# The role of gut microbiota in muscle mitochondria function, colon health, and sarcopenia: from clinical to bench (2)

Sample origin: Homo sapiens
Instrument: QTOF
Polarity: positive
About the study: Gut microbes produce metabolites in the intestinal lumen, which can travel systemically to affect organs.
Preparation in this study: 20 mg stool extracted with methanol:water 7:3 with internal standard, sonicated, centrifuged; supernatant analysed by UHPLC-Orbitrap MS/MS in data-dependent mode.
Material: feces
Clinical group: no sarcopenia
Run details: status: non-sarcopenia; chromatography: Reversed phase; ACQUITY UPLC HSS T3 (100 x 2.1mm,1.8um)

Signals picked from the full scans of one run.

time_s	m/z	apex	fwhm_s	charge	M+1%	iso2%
586	324.290	5.2e2	3	-	-	-
586	436.340	3.3e2	2	-	-	-
586	631.452	3.2e2	3	-	-	-
586	293.246	3.3e2	5	-	-	-
586	317.247	3.0e2	6	-	-	-
587	551.264	6.7e2	4	-	-	-
587	335.258	4.1e2	3	-	-	-
587	452.320	2.5e2	2	-	-	-
588	599.308	7.1e2	2	-	-	-
588	445.330	3.3e2	3	-	-	-
589	94.041	4.0e2	27	-	-	-
589	349.272	3.2e2	2	-	-	-
589	619.276	9.3e2	3	-	-	-
589	395.277	6.7e2	4	-	-	-
589	385.284	5.1e2	4	-	-	-
589	439.304	3.5e2	5	-	-	-
590	639.386	8.1e2	3	1	50	-
590	487.373	6.3e2	4	-	-	-
590	501.354	5.0e2	8	-	-	-
590	441.263	4.5e2	2	-	-	-
590	487.339	4.1e2	9	-	-	-
590	80.948	3.6e2	7	-	-	-
590	465.333	6.2e2	2	-	-	-
590	639.486	4.8e2	5	-	-	-
591	345.238	1.2e3	8	-	-	-
591	705.435	7.2e2	2	-	-	-
591	359.255	2.7e2	3	-	-	-
591	361.271	9.7e2	3	-	-	-
591	467.311	4.2e2	3	-	-	-
591	466.305	3.6e2	3	-	-	-
591	517.350	3.3e2	4	-	-	-
592	435.251	6.8e2	4	-	-	-
592	333.241	4.6e2	4	-	-	-
592	645.293	7.0e2	3	-	-	-
592	463.301	4.5e2	5	-	-	-
592	499.374	3.1e2	4	-	-	-
592	481.293	3.0e2	4	-	-	-
592	485.359	2.7e2	2	-	-	-
593	461.287	4.6e2	6	-	-	-
593	397.295	4.5e2	3	-	-	-
593	293.247	4.5e2	5	-	-	-
594	349.273	3.9e2	2	-	-	-
594	297.243	3.1e2	2	-	-	-
594	417.300	3.1e2	2	-	-	-
595	457.291	7.1e2	6	-	-	-
595	448.343	4.6e2	3	-	-	-
595	329.269	4.2e2	4	-	-	-
595	335.276	4.2e2	4	-	-	-
595	81.070	4.0e2	4	-	-	-
595	470.325	6.0e2	5	-	-	-
595	95.086	4.6e2	5	-	-	-
595	251.237	3.6e2	2	-	-	-
595	482.405	3.1e2	10	-	-	-
596	396.347	8.2e2	4	-	-	-
596	233.227	4.1e2	2	-	-	-
596	526.430	3.1e2	10	-	-	-
597	361.271	3.5e2	2	-	-	-
597	158.964	3.1e2	6	-	-	-
597	423.306	3.3e2	4	-	-	-
598	299.258	1.1e3	3	-	-	-
598	641.471	3.9e2	2	-	-	-
598	282.251	3.8e2	2	-	-	-
599	229.140	2.6e2	6	-	-	-
599	569.273	4.5e2	3	-	-	-
599	427.245	4.2e2	2	-	-	-
600	98.975	4.8e2	9	-	-	-
600	688.519	5.3e2	8	-	-	-
600	329.268	5.0e2	2	-	-	-
600	279.232	3.9e2	9	-	-	-
600	319.224	3.9e2	9	-	-	-
600	163.132	3.4e2	7	-	-	-
601	205.143	6.0e2	9	-	-	-
601	104.993	4.4e2	9	-	-	-
601	529.889	4.2e2	33	-	-	-
601	305.246	3.4e2	4	-	-	-
601	80.948	3.3e2	3	-	-	-
601	87.044	1.1e3	10	-	-	-
601	223.170	2.7e2	3	-	-	-
601	297.242	2.7e2	4	-	-	-
602	644.493	9.4e2	6	1	35	-
602	107.967	5.3e2	13	-	-	-
602	347.218	4.7e2	3	-	-	-
602	228.129	3.5e2	6	-	-	-
602	439.302	3.1e2	3	-	-	-
603	370.237	6.7e2	2	-	-	-
603	600.467	1.3e3	6	1	32	-
603	557.445	4.2e2	7	-	-	-
604	441.261	6.9e2	4	-	-	-
604	579.258	5.6e2	3	-	-	-
604	641.471	5.2e2	5	-	-	-
604	300.262	4.7e2	5	-	-	-
604	297.278	4.6e2	3	-	-	-
605	316.285	5.2e2	5	-	-	-
605	605.422	3.9e2	5	-	-	-
605	505.349	4.4e2	7	-	-	-
605	245.227	3.1e2	2	-	-	-
605	423.307	2.9e2	3	-	-	-
606	517.370	6.4e2	7	-	-	-
606	561.396	5.5e2	7	-	-	-
606	695.521	4.7e2	3	-	-	-
